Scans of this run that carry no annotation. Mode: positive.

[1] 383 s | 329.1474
MAJOR (over 50%) at m/z 149.064.
MODERATE (10 to 50%) at m/z 163.080, 105.037, 119.053.
MINOR (up to 10%) at m/z 150.070, 164.084, 120.055, 95.091.

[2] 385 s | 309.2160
MAJOR (over 50%) at m/z 193.128, 165.096.
MODERATE (10 to 50%) at m/z 105.035, 194.130, 149.065, 179.112, 263.205.
MINOR (up to 10%) at m/z 123.048, 151.117, 135.084, 192.147, 125.099, 107.092, 93.074.

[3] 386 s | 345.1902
MAJOR (over 50%) at m/z 345.189, 163.080, 105.037.
MODERATE (10 to 50%) at m/z 289.124, 149.065, 233.062, 119.053, 215.054.
MINOR (up to 10%) at m/z 172.949, 164.084, 158.990, 190.959.

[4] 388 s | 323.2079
MAJOR (over 50%) at m/z 137.004.
MODERATE (10 to 50%) at m/z 155.015, 109.009.
MINOR (up to 10%) at m/z 223.081, 211.078, 138.008.

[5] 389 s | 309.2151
MAJOR (over 50%) at m/z 165.096, 193.128.
MODERATE (10 to 50%) at m/z 149.063.
MINOR (up to 10%) at m/z 179.113, 105.037, 123.048, 151.118, 166.097, 194.132, 192.141, 81.037, 135.087, 149.098, 247.216.

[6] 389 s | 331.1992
MAJOR (over 50%) at m/z 149.064.
MODERATE (10 to 50%) at m/z 105.037, 150.067.
MINOR (up to 10%) at m/z 119.053, 163.082, 331.200, 215.029.

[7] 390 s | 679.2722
MAJOR (over 50%) at m/z 365.147.
MODERATE (10 to 50%) at m/z 337.115, 366.151, 338.119.
MINOR (up to 10%) at m/z 677.410, 369.210, 365.216, 367.153, 365.248.

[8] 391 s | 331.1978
MAJOR (over 50%) at m/z 149.064.
MODERATE (10 to 50%) at m/z 105.037, 150.066.
MINOR (up to 10%) at m/z 163.079.

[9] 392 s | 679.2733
MAJOR (over 50%) at m/z 337.115, 365.148.
MODERATE (10 to 50%) at m/z 366.151, 338.119.
MINOR (up to 10%) at m/z 367.152, 339.121.

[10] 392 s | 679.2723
MAJOR (over 50%) at m/z 337.115, 365.147.
MODERATE (10 to 50%) at m/z 338.119, 366.151.
MINOR (up to 10%) at m/z 339.122, 367.154, 335.229.

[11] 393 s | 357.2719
MAJOR (over 50%) at m/z 163.080, 357.273, 105.037.
MINOR (up to 10%) at m/z 106.040, 164.084, 149.062.

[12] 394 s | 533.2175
MAJOR (over 50%) at m/z 503.153, 362.138, 105.037, 163.081.
MODERATE (10 to 50%) at m/z 504.157, 215.030.
MINOR (up to 10%) at m/z 521.163, 363.140, 399.124, 197.018, 164.084, 359.092, 106.040, 505.155.

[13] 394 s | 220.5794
MAJOR (over 50%) at m/z 215.029, 197.018, 105.038, 179.008.
MODERATE (10 to 50%) at m/z 150.990, 160.997, 95.052, 169.002.
MINOR (up to 10%) at m/z 216.034, 214.983, 106.042, 77.043, 219.024, 148.993.

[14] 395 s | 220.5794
MAJOR (over 50%) at m/z 215.030, 105.039, 197.017.
MODERATE (10 to 50%) at m/z 179.008, 150.989, 95.053, 168.999, 160.996, 77.042.
MINOR (up to 10%) at m/z 117.003, 216.029, 106.044, 149.990, 151.993.

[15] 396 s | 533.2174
MAJOR (over 50%) at m/z 503.152, 362.139, 105.037, 163.081.
MODERATE (10 to 50%) at m/z 504.157, 521.161.
MINOR (up to 10%) at m/z 215.030, 531.380, 399.124, 363.141, 505.158, 149.064, 106.040, 359.096.

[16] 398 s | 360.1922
MAJOR (over 50%) at m/z 105.037, 163.080.
MODERATE (10 to 50%) at m/z 215.029, 164.083.
MINOR (up to 10%) at m/z 197.019, 106.040, 179.009, 357.272.

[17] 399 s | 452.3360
MAJOR (over 50%) at m/z 155.075.
MODERATE (10 to 50%) at m/z 163.138, 157.092, 145.126, 317.205, 173.085, 111.048, 217.113, 89.063, 156.081.
MINOR (up to 10%) at m/z 107.074, 295.082, 149.064, 255.167.

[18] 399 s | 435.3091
MAJOR (over 50%) at m/z 155.075.
MODERATE (10 to 50%) at m/z 111.048, 163.138, 173.086, 157.091, 105.039.
MINOR (up to 10%) at m/z 317.203, 101.098, 156.076, 163.082, 145.129, 180.993, 107.073, 217.115.

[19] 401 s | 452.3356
MAJOR (over 50%) at m/z 155.075, 163.138.
MODERATE (10 to 50%) at m/z 145.128, 331.159, 157.090, 317.207, 105.038, 149.064, 111.047, 89.062, 255.167, 173.085, 295.080, 261.136.

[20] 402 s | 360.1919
MAJOR (over 50%) at m/z 163.080, 105.037.
MODERATE (10 to 50%) at m/z 215.030.
MINOR (up to 10%) at m/z 164.084, 106.041, 197.018, 179.007.

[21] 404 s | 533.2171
MAJOR (over 50%) at m/z 163.080, 503.153, 362.139, 105.037, 399.124.
MODERATE (10 to 50%) at m/z 521.164, 301.118, 504.157, 381.113, 215.029, 400.128, 164.084, 363.142, 522.167.

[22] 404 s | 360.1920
MAJOR (over 50%) at m/z 163.080, 105.037.
MODERATE (10 to 50%) at m/z 215.029.
MINOR (up to 10%) at m/z 164.084, 197.018, 106.041, 179.007.

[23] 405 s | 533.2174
MAJOR (over 50%) at m/z 163.081, 503.154, 362.139, 105.037, 399.124.
MODERATE (10 to 50%) at m/z 301.118, 521.165, 504.157, 381.113, 215.029, 400.127, 164.084, 363.141, 197.018.

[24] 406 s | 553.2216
MAJOR (over 50%) at m/z 553.222, 149.064.
MODERATE (10 to 50%) at m/z 333.105, 431.182, 105.037.
MINOR (up to 10%) at m/z 150.068, 193.092, 163.081, 432.182, 334.108, 106.053.

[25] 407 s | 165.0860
MAJOR (over 50%) at m/z 105.039.
MODERATE (10 to 50%) at m/z 95.053, 77.042, 106.042.
MINOR (up to 10%) at m/z 96.056.

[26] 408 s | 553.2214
MAJOR (over 50%) at m/z 553.222.
MODERATE (10 to 50%) at m/z 149.064, 333.107, 431.182.
MINOR (up to 10%) at m/z 163.080, 105.037, 150.070, 334.109, 193.093, 432.186, 133.087, 151.077, 388.321, 293.221.

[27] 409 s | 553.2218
MAJOR (over 50%) at m/z 553.222.
MODERATE (10 to 50%) at m/z 149.064, 333.104, 431.182.
MINOR (up to 10%) at m/z 105.038, 551.341, 163.079, 89.064, 133.093, 334.108, 227.137, 150.070, 551.673, 121.069.

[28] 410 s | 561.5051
MAJOR (over 50%) at m/z 561.506.
MODERATE (10 to 50%) at m/z 133.091, 559.395, 307.273, 121.067.
MINOR (up to 10%) at m/z 543.495, 321.290, 405.385, 419.404, 463.393, 291.239, 95.089, 293.254, 89.063.

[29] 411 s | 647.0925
MAJOR (over 50%) at m/z 133.090.
MODERATE (10 to 50%) at m/z 89.063, 177.118, 247.215, 291.242, 121.068, 124.085, 451.248, 365.146, 146.099, 495.273, 102.072, 363.189, 147.083.

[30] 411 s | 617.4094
MAJOR (over 50%) at m/z 133.090, 540.023, 247.215, 121.068.
MODERATE (10 to 50%) at m/z 89.064, 177.119, 124.085, 478.005, 558.036, 102.072, 451.244, 146.099, 407.221, 147.083.

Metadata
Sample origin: Homo sapiens
Instrument: maXis
Preparation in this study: Samples extracted with ethanol; C18 reversed-phase UPLC on a Bruker maXis Impact QTOF, positive polarity LC-MS/MS.
Method: C18 RP-UPLC maXis Impact positive mode
Material: skin swab
Clinical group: healthy late preterm infant
MassIVE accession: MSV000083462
